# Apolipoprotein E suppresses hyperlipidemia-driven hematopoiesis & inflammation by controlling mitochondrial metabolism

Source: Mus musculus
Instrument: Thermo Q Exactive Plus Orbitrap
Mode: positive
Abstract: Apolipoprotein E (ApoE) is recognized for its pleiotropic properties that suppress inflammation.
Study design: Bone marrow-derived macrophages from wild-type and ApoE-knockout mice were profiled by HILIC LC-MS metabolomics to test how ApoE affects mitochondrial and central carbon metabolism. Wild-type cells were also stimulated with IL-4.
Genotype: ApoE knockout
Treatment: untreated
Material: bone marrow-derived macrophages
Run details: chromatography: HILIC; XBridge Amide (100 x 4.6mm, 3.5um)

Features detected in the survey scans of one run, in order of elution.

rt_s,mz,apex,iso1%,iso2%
490,118.0718,2.0e5,-,-
490,246.2061,1.8e5,-,-
490,350.1202,1.7e5,-,-
490,366.0939,1.6e5,-,-
490,118.0945,1.4e5,-,-
490,279.1910,1.0e5,-,-
490,375.2483,9.6e4,-,-
490,172.8514,6.8e4,-,-
490,256.1753,5.3e4,-,-
490,123.9714,5.1e4,-,-
492,382.1901,6.3e5,-,-
492,178.0860,5.7e5,12,-
492,118.0917,4.6e5,-,-
492,273.1208,4.4e5,-,-
492,124.0869,2.4e5,-,-
492,118.1014,1.9e5,-,-
492,118.0787,1.9e5,-,-
492,118.0779,1.6e5,-,-
492,181.0943,1.2e5,-,-
492,118.0977,8.5e4,-,-
492,239.1492,7.5e4,-,-
492,143.0814,6.0e4,-,-
494,134.1218,1.1e5,-,-
495,118.1324,1.7e5,-,-
495,144.1381,9.4e4,-,-
495,83.0628,7.6e4,-,-
497,221.1857,7.5e5,-,-
497,177.1355,3.6e5,-,-
497,186.9951,2.8e5,-,-
497,202.1547,2.8e5,-,-
497,367.1492,2.7e5,-,-
497,148.1137,2.4e5,-,-
497,134.1121,1.2e5,-,-
497,267.2274,1.0e5,-,-
497,156.0994,8.4e4,-,-
499,134.1132,1.1e5,-,-
499,135.1144,5.9e4,-,-
500,60.0446,6.3e5,-,-
500,153.0899,1.3e5,-,-
500,117.1135,9.0e4,-,-
500,83.0577,8.2e4,-,-
500,96.0636,5.0e4,-,-
502,182.0712,2.7e5,-,-
504,65.0192,1.4e5,-,-
504,219.0263,1.3e5,-,-
504,263.0609,1.1e5,-,-
504,339.0591,6.8e4,-,-
504,324.1580,6.5e4,-,-
505,224.1854,4.8e5,-,-
505,320.0646,1.4e5,-,-
505,203.0525,1.4e5,-,-
505,245.1240,1.1e5,-,-
505,422.1942,7.3e4,-,-
505,228.1955,5.2e4,-,-
507,146.1650,7.9e5,-,-
507,148.0966,7.9e5,-,-
507,60.0558,2.8e5,-,-
507,204.2299,1.2e5,-,-
507,217.1178,1.2e5,-,-
507,182.0673,1.1e5,-,-
507,211.2729,9.3e4,-,-
507,182.1712,6.9e4,-,-
507,175.0009,6.1e4,-,-
507,157.0970,6.0e4,-,-
507,164.0704,5.7e4,-,-
509,204.1148,9.3e5,12,-
509,223.1073,7.1e5,13,-
509,242.0186,5.5e5,-,-
509,147.0439,4.6e5,-,-
509,226.0445,4.6e5,-,-
509,138.0549,4.2e5,-,-
509,119.0490,3.4e5,-,-
509,481.1743,3.0e5,-,-
509,199.9989,2.9e5,-,-
509,265.1262,2.8e5,-,-
509,183.0781,2.5e5,-,-
509,687.2131,2.3e5,-,-
509,175.1077,2.1e5,-,-
509,186.1232,1.7e5,-,-
509,257.9926,1.6e5,-,-
509,279.0382,1.5e5,-,-
509,232.1174,1.5e5,-,-
509,118.0655,1.5e5,-,-
509,280.0488,1.4e5,-,-
509,234.0268,1.2e5,-,-
509,180.0865,1.1e5,-,-
509,275.0533,1.1e5,-,-
509,315.9507,7.8e4,-,-
509,279.0929,7.5e4,-,-
509,139.0977,7.3e4,-,-
509,208.1619,6.6e4,-,-
509,80.0494,5.4e4,-,-
510,118.0818,9.3e5,-,-
510,226.1046,7.7e5,10,-
510,182.0728,4.7e5,-,-
510,481.2104,4.1e5,33,-
510,205.1207,3.8e5,-,-
510,219.1853,2.2e5,-,-
510,359.1238,2.0e5,-,-
510,118.0397,1.6e5,-,-
